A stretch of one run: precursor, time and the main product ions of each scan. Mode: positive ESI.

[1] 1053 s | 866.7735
109.1012	5
149.1309	2
177.1638	24
189.1646	5
195.1747	18
203.1799	4
231.2090	4
257.2234	2
407.3678	29
408.3705	4
425.3777	100
426.3784	17
442.4034	17
443.4026	3

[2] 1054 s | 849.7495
109.1010	7
121.1009	4
177.1637	41
189.1634	10
191.1794	5
195.1738	24
203.1787	8
217.1935	4
231.2103	4
257.2277	5
407.3665	49
408.3696	8
425.3778	100
426.3816	19

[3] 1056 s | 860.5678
229.1212	3
265.1604	5
277.1537	4
283.1697	5
293.1548	58
294.1540	8
295.1681	100
296.1730	17
311.1655	31
312.1632	4
353.1759	17
354.1781	4
371.1815	3
575.4105	4

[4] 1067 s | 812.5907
127.0379	7
187.0597	14
205.0710	31
243.2134	5
261.2213	35
313.2740	99
314.2779	11
335.2581	100
336.2602	16
573.4888	26
574.4904	7
591.4994	30
592.5064	7
812.5933	22

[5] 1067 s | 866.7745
121.1003	2
177.1642	7
189.1636	7
195.1757	7
203.1808	8
205.1961	2
217.1946	4
221.1917	2
407.3673	25
408.3711	4
425.3795	100
426.3841	16
442.4046	18
443.4067	3

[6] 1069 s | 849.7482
163.1477	6
177.1640	12
189.1643	7
191.1801	4
203.1797	12
205.1946	6
217.1960	5
231.2115	6
245.2256	5
299.2736	6
407.3689	36
408.3713	7
425.3796	100
426.3825	20

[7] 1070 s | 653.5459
150.0931	3
163.1126	3
190.1236	4
192.1392	11
236.1287	3
264.1234	100
265.1274	11
282.1342	64
283.1382	4
337.2736	5
339.2880	11
394.2570	11
506.3856	3
601.5175	9

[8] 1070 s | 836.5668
187.1162	4
275.1459	12
283.1694	10
293.1536	84
294.1559	10
295.1708	15
311.1653	57
339.2865	4
353.1762	33
371.1849	6
413.3822	5
549.3974	100
549.4515	6
550.3995	19

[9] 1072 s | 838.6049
127.0401	13
187.0595	31
205.0716	29
261.2219	21
293.1560	22
294.1509	10
295.1678	9
335.2582	95
336.2607	14
339.2873	100
340.2927	15
599.5051	27
617.5165	44
761.6001	9

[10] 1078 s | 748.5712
109.1014	2
119.0499	3
121.1010	2
135.1160	2
147.0443	100
148.0475	6
149.1329	2
161.1318	2
313.2745	14
459.3187	2
475.3072	13
567.4979	3
713.5339	16
714.5320	4

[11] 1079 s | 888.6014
107.0496	44
149.0964	100
150.1026	4
213.1301	4
237.1278	5
265.1594	11
283.1704	12
293.1540	28
311.1656	60
312.1688	6
329.1768	6
477.2688	5
589.3895	15
737.4781	6

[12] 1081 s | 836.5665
265.1581	6
275.1446	8
283.1693	5
293.1549	100
294.1555	8
295.1702	10
311.1642	62
312.1679	6
329.1752	4
353.1754	31
354.1744	4
549.3966	93
550.3986	19
627.4175	5

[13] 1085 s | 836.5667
265.1583	4
275.1433	5
283.1704	4
293.1548	54
294.1595	6
295.1729	4
311.1657	29
312.1656	3
329.1726	3
353.1758	15
413.3797	100
549.3956	58
550.4002	12
627.4268	3

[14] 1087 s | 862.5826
265.1587	3
275.1435	6
277.1598	4
283.1689	5
293.1555	82
294.1573	9
295.1710	100
296.1735	10
311.1654	40
312.1709	4
329.1795	3
353.1757	23
557.4043	5
575.4126	7

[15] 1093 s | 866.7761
95.0866	3
109.1018	4
123.1162	3
163.1484	4
205.1605	15
205.1964	9
207.1760	5
219.2119	40
220.2164	4
407.3691	4
425.3805	100
426.3830	20
442.4059	27
443.4107	6

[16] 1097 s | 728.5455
173.1344	2
211.1135	2
225.1293	3
237.1290	3
253.1243	3
267.1748	9
277.1615	4
285.1867	2
295.1719	25
296.1753	2
313.1820	100
314.1853	13
411.2573	2
577.4410	2

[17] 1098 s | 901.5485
109.0995	1
520.2510	3
533.2581	3
548.2743	3
592.2720	3
593.2823	15
594.2891	2
814.5145	2
867.5558	2
868.5477	1
869.5374	3
883.5328	3
884.5517	3
901.5571	100

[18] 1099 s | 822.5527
247.1505	6
265.1589	15
275.1428	7
283.1712	12
291.1615	5
293.1552	35
294.1559	4
311.1669	100
312.1686	11
409.2385	4
415.1922	5
427.2520	6
433.2039	11
549.2883	16

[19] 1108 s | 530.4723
107.0854	3
109.1018	4
123.1189	8
173.1317	3
187.1541	4
211.2124	3
257.2144	24
285.2446	100
286.2458	8
313.2762	20
495.4448	44
496.4474	7
513.3799	22
514.3948	3

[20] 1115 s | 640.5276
109.1013	11
121.1037	8
149.1344	9
163.1497	8
177.1654	8
191.1807	17
197.1192	41
203.1802	14
205.1989	17
215.1290	28
217.1968	8
219.2140	10
409.3876	100
410.3889	17

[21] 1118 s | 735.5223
95.0864	4
149.0964	13
159.0817	3
173.0977	3
249.1612	2
251.1417	5
253.1221	3
267.1791	5
277.1564	5
295.1714	28
296.1742	7
313.1821	100
314.1873	12
735.5259	10

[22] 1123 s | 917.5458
529.2247	2
533.2207	2
534.2350	8
535.2360	2
562.2665	2
589.2551	7
590.2521	2
607.2554	1
620.2708	12
621.2648	4
649.2778	1
732.5392	1
900.5497	2
917.5552	100

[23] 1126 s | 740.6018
95.0866	2
171.1402	100
172.1398	4
195.1342	3
225.1862	8
243.2006	4
267.1986	8
269.1777	74
270.1827	8
337.1104	5
439.3091	12
439.3773	11
553.4479	9
607.5008	10

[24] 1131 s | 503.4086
145.0301	6
177.0571	90
178.0610	5
195.0674	100
196.0712	8

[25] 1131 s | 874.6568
119.0518	3
147.0457	100
148.0488	6
191.1808	5
203.1816	5
205.2014	7
217.1982	2
247.1735	3
401.2712	5
419.2833	37
419.3420	2
420.2900	5
439.3635	17
440.3694	3

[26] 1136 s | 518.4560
95.0867	4
97.1028	3
105.0353	55
111.1188	3
123.0456	21
123.1165	3
125.1337	3
141.1299	7
199.2062	2
361.3859	6
379.3983	60
380.4012	11
501.4364	100
502.4394	25

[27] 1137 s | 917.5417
133.1028	4
137.1347	5
313.2758	3
529.2250	7
579.2375	5
589.2552	100
589.3102	10
590.2545	33
638.2476	5
639.2586	5
675.2993	20
732.5291	5
883.5556	6
883.5991	5

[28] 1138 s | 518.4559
95.0869	2
97.1031	4
105.0349	49
109.1023	2
111.1173	4
123.0454	15
123.1183	2
141.1293	9
199.2079	2
361.3876	6
379.3992	60
380.4012	11
501.4378	100
502.4405	23

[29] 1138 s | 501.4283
95.0869	6
97.1043	3
105.0344	84
111.1173	8
123.0464	29
141.1298	13
169.1635	4
185.1928	4
193.2028	3
199.2091	7
207.2085	3
361.3840	9
379.3982	100
380.3989	18

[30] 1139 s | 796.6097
93.0711	3
121.1034	7
135.1199	3
163.1494	4
241.1452	3
243.2160	4
259.2116	3
261.2249	18
501.3631	100
502.3686	22
595.4826	15
761.5746	5
779.5949	10
780.5797	3

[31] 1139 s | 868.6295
237.1279	5
265.1648	7
275.1449	5
279.2312	10
283.1724	9
293.1565	98
294.1627	8
295.1724	100
296.1785	15
311.1681	68
312.1728	8
329.1751	14
353.1758	15
455.2880	6

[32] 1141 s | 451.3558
185.0980	19
187.0785	100
188.0810	9
197.0974	8
199.0777	10
211.1165	8
213.0940	6
223.1137	6
225.1312	10
227.1093	10
241.1268	13
255.1442	6
325.2208	6
433.3533	10

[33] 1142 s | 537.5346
271.2746	1
281.2990	61
282.2836	53
283.2874	6
299.3090	100
300.3138	13
327.3442	2
519.5322	3

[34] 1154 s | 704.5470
97.0303	21
261.2246	21
313.2790	69
314.2811	6
335.2625	50
336.2698	7
409.2986	10
431.2859	38
573.4971	100
573.5615	6
574.4999	22
589.4945	6
591.5105	7
704.5569	51

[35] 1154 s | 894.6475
153.0928	14
171.0835	14
193.0885	10
237.1306	8
265.1634	18
283.1727	21
293.1570	65
295.1732	8
311.1680	100
312.1734	18
329.1796	43
409.2419	9
483.3224	21
589.3953	9

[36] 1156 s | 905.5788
95.0874	5
148.1211	5
177.0574	100
178.0596	13
191.1775	13
203.1851	8
205.1947	11
247.1626	5
439.3662	8
449.3036	10
450.2929	13
626.2933	8
627.2911	18
628.2937	4

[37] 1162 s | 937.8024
95.0879	4
109.1026	3
149.1357	3
177.1666	9
191.1829	12
203.1836	5
205.1993	10
217.1996	3
219.2136	8
231.2134	3
259.2473	3
409.3905	100
410.3946	18
469.4146	3

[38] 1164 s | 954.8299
109.1051	4
135.1182	3
163.1506	5
177.1655	6
191.1835	20
203.1790	5
205.1973	9
217.1973	7
219.2154	17
409.3897	100
410.3928	19
469.4122	38
470.4156	6
486.4391	12

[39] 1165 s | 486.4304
95.0873	5
109.1028	8
149.1347	6
177.1672	16
191.1830	31
203.1832	12
205.1985	16
217.1993	9
219.2146	17
231.2145	7
259.2473	5
409.3904	100
410.3942	22
469.4138	20

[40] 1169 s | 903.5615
93.0744	13
125.0984	10
515.2493	10
564.2469	11
575.2764	100
575.3280	18
576.2844	21
624.2685	10
625.3063	9
660.3038	16
661.3146	58
662.3148	24
869.5952	11
885.5692	21

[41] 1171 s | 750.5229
88.0776	100
89.0804	3
109.0986	6
121.1017	4
125.0963	4
175.1392	4
269.2530	6
289.1803	4
409.3835	4
421.3500	7
607.4091	9
663.4642	32
664.4649	5
750.5330	45

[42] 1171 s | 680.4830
262.2567	2
280.2675	3
439.2094	3
495.2759	16
496.2781	4
551.3406	27
552.3408	7
607.4034	45
608.4065	14
662.6205	4
663.4687	100
663.5880	1
663.6042	2
664.4730	27

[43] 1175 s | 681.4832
88.0780	14
262.2578	11
280.2683	22
298.2801	9
495.2812	10
551.3369	17
552.3412	7
607.4017	33
608.4056	28
662.6189	27
663.4656	82
663.6251	24
664.4720	100
665.4715	14

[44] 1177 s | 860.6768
119.0518	2
123.1182	1
137.1354	1
147.0471	100
148.0502	5
179.1834	1
191.1828	1
401.2763	3
407.3776	2
419.2858	25
419.3413	1
420.2905	4
425.3853	15
426.3892	2

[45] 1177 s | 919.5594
95.0923	8
107.0847	11
149.1337	7
279.2033	6
313.2820	7
452.4922	100
477.2681	7
535.2761	6
563.2681	8
578.2919	22
591.2676	17
622.2865	28
640.2569	8
901.5694	18

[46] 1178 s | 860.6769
119.0515	3
123.1208	1
137.1355	2
147.0473	100
148.0499	6
149.1356	1
179.1816	1
191.1826	2
401.2764	4
407.3741	2
419.2875	24
420.2917	4
425.3856	16
426.3898	2

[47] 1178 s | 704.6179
109.1027	38
135.1197	38
161.1358	17
187.1523	17
189.1671	45
191.1841	100
203.1831	23
217.1985	63
299.2782	18
325.2953	53
343.3062	42
407.3757	62
441.3807	29
635.5891	36

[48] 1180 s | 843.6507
119.0518	2
137.1346	2
147.0471	100
148.0503	6
165.0579	2
247.2112	2
293.1599	4
311.1686	2
401.2779	3
419.2875	35
420.2897	7
425.3864	13
426.3907	3
549.4033	4

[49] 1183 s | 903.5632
492.2712	16
515.2495	17
519.2560	32
520.2546	40
575.2738	38
593.2408	16
593.2634	15
593.2745	13
605.2833	28
606.2964	100
606.3732	18
625.2665	17
885.5762	28
886.5756	32

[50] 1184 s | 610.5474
81.0724	1
95.0875	2
109.1035	2
239.2413	3
245.2315	4
263.2430	8
313.2836	100
313.8605	1
314.2838	10
337.2843	100
338.2849	11
575.5187	56
576.5195	10
593.5282	1

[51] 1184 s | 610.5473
81.0724	3
83.0878	2
95.0881	4
109.1034	4
123.1195	3
239.2420	4
245.2317	5
263.2432	8
313.2837	100
314.2842	11
337.2842	97
338.2846	10
575.5185	43
576.5197	7

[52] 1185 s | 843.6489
119.0487	3
123.1206	1
147.0459	100
148.0500	8
247.2071	1
255.2392	2
265.1648	1
293.1570	3
311.1657	6
401.2791	3
419.2868	32
420.2880	5
425.3827	12
426.3909	2

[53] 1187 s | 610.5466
81.0713	2
83.0869	1
95.0871	4
109.1021	3
123.1179	2
239.2392	3
245.2291	5
263.2392	10
313.2805	100
314.2804	12
337.2811	98
338.2810	13
575.5125	56
576.5140	14

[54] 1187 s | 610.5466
81.0716	2
95.0864	3
109.1024	3
123.1175	2
239.2393	3
245.2292	4
257.2495	1
263.2402	10
313.2801	100
314.2807	11
337.2805	99
338.2811	13
575.5124	52
576.5140	14

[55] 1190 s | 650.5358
95.0845	4
121.1001	4
135.1149	4
239.2351	6
243.2085	6
261.2185	34
355.2809	62
356.2840	9
377.2656	100
378.2682	13
573.4818	18
574.4828	5
633.5042	4
650.5276	8

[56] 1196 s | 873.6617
145.0277	5
177.0542	100
178.0576	5
247.2074	1
425.3761	10
426.3816	1
431.2728	1
449.2885	19
450.2897	3

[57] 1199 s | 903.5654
519.2348	2
520.2463	7
521.2531	1
548.2745	1
575.2634	4
576.2658	1
593.2756	1
605.2701	2
606.2816	14
607.2867	2
635.2811	1
885.5441	1
886.5599	2
903.5629	100

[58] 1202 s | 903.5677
492.2495	2
515.2381	2
519.2350	4
520.2481	12
521.2464	2
547.2625	2
575.2647	7
593.2796	2
605.2645	2
606.2802	23
607.2867	6
635.2872	2
886.5507	1
903.5649	100

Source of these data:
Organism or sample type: Euphorbia cyparissias
Mass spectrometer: Maxis II q-TOF
Preparation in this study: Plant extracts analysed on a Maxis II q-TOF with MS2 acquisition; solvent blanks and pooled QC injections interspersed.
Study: Various plant parts
